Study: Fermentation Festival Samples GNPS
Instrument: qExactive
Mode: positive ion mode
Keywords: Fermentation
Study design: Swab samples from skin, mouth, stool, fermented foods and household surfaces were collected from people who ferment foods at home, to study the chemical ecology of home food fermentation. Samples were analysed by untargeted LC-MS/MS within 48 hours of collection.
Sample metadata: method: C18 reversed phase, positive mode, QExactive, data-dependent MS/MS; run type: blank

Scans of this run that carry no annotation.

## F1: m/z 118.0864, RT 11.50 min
<pre>
100.0762;3
100.1124;69
101.0602;5
118.0864;100
</pre>

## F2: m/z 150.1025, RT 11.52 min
<pre>
107.0734;1
109.0762;17
110.0600;2
110.0840;14
122.9641;2
123.0915;2
132.1016;1
133.0759;9
150.1021;100
</pre>

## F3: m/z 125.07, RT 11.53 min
<pre>
107.0606;2
108.0558;2
108.0634;1
125.0711;100
</pre>

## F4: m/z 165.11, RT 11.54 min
<pre>
107.0607;35
123.0918;2
124.0870;25
148.0868;79
165.1134;100
</pre>

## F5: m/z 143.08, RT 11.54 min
<pre>
100.9570;8
101.0713;100
113.9639;3
114.9661;7
116.9519;8
117.9596;5
118.9674;54
119.9682;6
119.9752;6
120.9651;4
127.9677;7
132.9753;2
134.9625;3
143.0813;8
</pre>

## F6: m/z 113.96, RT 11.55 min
<pre>
100.0062;34
103.9557;2
104.9545;2
113.9639;100
</pre>

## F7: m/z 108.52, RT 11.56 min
<pre>
104.7028;100
</pre>

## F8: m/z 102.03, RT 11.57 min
<pre>
100.0063;100
</pre>

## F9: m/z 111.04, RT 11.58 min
<pre>
102.9567;94
106.0156;100
</pre>

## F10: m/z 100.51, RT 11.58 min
<pre>
100.0760;100
100.1122;11
100.5103;3
100.9571;22
</pre>

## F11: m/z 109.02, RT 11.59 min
<pre>
101.5820;100
</pre>

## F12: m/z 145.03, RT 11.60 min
<pre>
103.9559;18
104.0089;2
121.9663;100
122.0193;46
</pre>

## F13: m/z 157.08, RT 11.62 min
<pre>
105.9556;3
113.9639;7
115.9644;100
116.9722;2
123.9660;3
126.9555;17
131.9745;3
133.9499;9
133.9754;18
139.1117;2
144.9658;6
151.9604;4
157.0837;33
</pre>

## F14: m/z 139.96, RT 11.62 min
<pre>
111.9685;28
116.9662;100
116.9724;35
129.9790;5
</pre>

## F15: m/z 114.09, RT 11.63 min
<pre>
100.0066;1
103.9462;1
108.9589;1
114.0916;100
</pre>

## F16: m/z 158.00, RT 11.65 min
<pre>
102.0917;4
106.9922;82
111.9686;11
125.0026;100
129.9788;2
139.9823;2
158.0034;4
</pre>

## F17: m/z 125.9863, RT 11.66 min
<pre>
102.9486;25
102.9706;100
120.9811;14
125.9860;2
</pre>

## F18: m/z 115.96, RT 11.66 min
<pre>
110.9586;40
113.9639;100
</pre>

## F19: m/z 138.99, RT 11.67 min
<pre>
113.9639;18
114.9712;3
115.9703;100
116.9722;24
121.0287;14
121.0397;6
121.1014;2
131.9743;4
</pre>

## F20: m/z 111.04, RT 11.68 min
<pre>
102.9561;100
</pre>

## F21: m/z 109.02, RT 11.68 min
<pre>
107.0855;100
</pre>

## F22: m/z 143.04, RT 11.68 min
<pre>
101.0713;4
101.9506;2
102.0134;15
113.9639;6
114.9653;11
116.9663;3
117.9664;6
118.9688;4
120.0237;100
125.0959;3
128.9506;4
132.9773;4
</pre>

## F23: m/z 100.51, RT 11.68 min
<pre>
100.0761;100
100.1125;3
100.9572;2
</pre>

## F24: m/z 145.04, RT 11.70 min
<pre>
103.9559;11
104.0089;5
121.9663;70
122.0194;100
</pre>

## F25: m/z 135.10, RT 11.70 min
<pre>
106.9119;7
107.0493;54
107.0859;100
116.9664;15
</pre>

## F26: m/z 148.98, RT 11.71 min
<pre>
107.9507;41
112.9561;2
113.9639;3
115.9702;6
121.0286;11
121.9661;7
125.9611;25
130.9664;74
131.0491;3
138.9858;3
148.9769;100
</pre>

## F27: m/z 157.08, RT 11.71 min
<pre>
105.9554;15
111.0807;3
112.9765;2
113.9639;11
115.9397;3
115.9645;62
121.1015;5
123.9655;12
126.9555;100
129.0696;5
131.9740;2
133.9500;50
133.9738;8
139.0754;3
139.1115;10
142.9781;7
144.9658;31
151.9604;18
157.0835;91
</pre>

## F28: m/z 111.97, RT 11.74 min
<pre>
106.9636;8
111.9685;100
</pre>

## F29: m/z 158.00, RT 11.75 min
<pre>
102.0918;4
106.9923;74
111.9687;13
116.9666;2
125.0026;100
129.9789;2
139.9818;3
141.9777;2
158.0036;4
</pre>

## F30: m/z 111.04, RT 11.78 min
<pre>
102.9557;100
106.0149;98
</pre>

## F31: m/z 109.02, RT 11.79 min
<pre>
106.0023;81
107.0854;100
</pre>

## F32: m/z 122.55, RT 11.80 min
<pre>
116.9664;100
117.9664;37
</pre>

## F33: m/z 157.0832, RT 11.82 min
<pre>
105.9554;14
111.0807;9
111.1174;3
112.9766;2
113.9642;5
115.9398;2
115.9645;30
116.9660;2
121.1017;4
123.9658;9
126.9556;74
133.9500;33
139.0753;7
139.1113;11
142.9782;3
144.9659;22
151.9601;15
157.0835;100
</pre>

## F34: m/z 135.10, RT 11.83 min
<pre>
107.0496;62
107.0857;100
116.9664;35
</pre>

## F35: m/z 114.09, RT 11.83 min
<pre>
108.9586;3
114.0915;100
</pre>

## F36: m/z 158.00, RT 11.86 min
<pre>
102.0918;4
106.9922;84
111.9685;16
125.0026;100
129.9787;2
139.9820;3
141.9780;2
158.0033;4
</pre>

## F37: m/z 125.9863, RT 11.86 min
<pre>
102.9486;15
102.9706;100
115.9700;2
116.9662;5
120.9808;19
</pre>

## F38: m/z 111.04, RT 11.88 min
<pre>
111.0442;60
111.0806;100
111.0917;21
</pre>

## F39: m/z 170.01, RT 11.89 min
<pre>
100.9528;3
105.9556;3
107.9599;7
108.0890;7
116.9664;35
118.9629;39
128.9508;100
128.9710;23
139.9819;10
141.9780;46
144.9782;37
146.9616;39
146.9814;27
146.9941;28
152.1147;3
156.9660;3
167.9775;3
170.0105;8
</pre>

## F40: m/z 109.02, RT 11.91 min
<pre>
107.0855;100
</pre>

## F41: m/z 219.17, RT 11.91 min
<pre>
154.9424;1
172.9405;2
172.9530;2
177.9324;6
189.0430;2
191.0588;7
194.9432;16
195.9073;7
195.9431;67
203.1430;14
213.9178;2
213.9530;6
219.1739;100
</pre>

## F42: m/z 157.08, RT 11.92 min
<pre>
105.9554;9
111.0807;8
111.1168;2
112.9761;1
113.9636;2
115.9391;1
115.9643;18
116.9659;9
118.9637;2
121.1012;7
123.9657;8
126.9554;47
129.0698;2
133.9500;26
133.9750;1
139.0751;5
139.1114;11
142.9781;2
144.9658;15
151.9604;11
157.0835;100
</pre>

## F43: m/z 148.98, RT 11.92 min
<pre>
107.9506;49
115.9700;9
121.0285;13
121.0394;2
121.9663;4
125.9610;27
130.9664;86
131.0490;10
138.9858;5
148.9769;100
</pre>

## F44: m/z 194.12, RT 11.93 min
<pre>
116.9665;7
118.9544;5
135.0440;21
141.9702;49
142.9780;26
147.9569;7
152.9624;8
156.9571;10
170.9729;100
188.9242;8
194.1174;56
</pre>

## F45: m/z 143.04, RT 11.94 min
<pre>
102.0133;13
107.0859;5
113.9639;15
114.9656;23
116.9661;15
117.9662;14
118.9619;6
119.9612;3
120.0237;100
125.0598;3
125.0960;9
132.9763;8
140.9828;6
</pre>

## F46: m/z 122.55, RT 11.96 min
<pre>
116.9663;100
117.9661;35
</pre>

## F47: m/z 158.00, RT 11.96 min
<pre>
102.0916;2
106.9922;80
111.9686;20
125.0026;100
129.9786;4
139.9631;2
139.9819;2
158.0037;4
</pre>

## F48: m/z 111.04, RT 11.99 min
<pre>
111.0442;52
111.0806;100
</pre>

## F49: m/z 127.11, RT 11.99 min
<pre>
102.9706;3
103.9564;4
109.0288;3
109.0650;23
109.1014;100
116.9661;78
127.1118;24
</pre>

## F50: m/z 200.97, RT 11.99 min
<pre>
106.1469;5
113.9641;24
114.0555;32
117.0764;4
129.9530;6
132.9590;9
135.9453;6
137.9640;23
141.9584;20
155.9746;76
156.9824;24
159.9459;10
159.9684;8
170.1448;5
177.9319;5
177.9563;57
194.9434;22
195.9431;100
200.9713;25
</pre>

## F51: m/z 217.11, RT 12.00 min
<pre>
101.0598;3
111.0444;18
129.0695;14
130.0322;2
155.0701;35
173.0807;41
175.9366;10
192.9477;2
193.9470;100
199.0959;7
206.9356;20
211.9569;3
</pre>
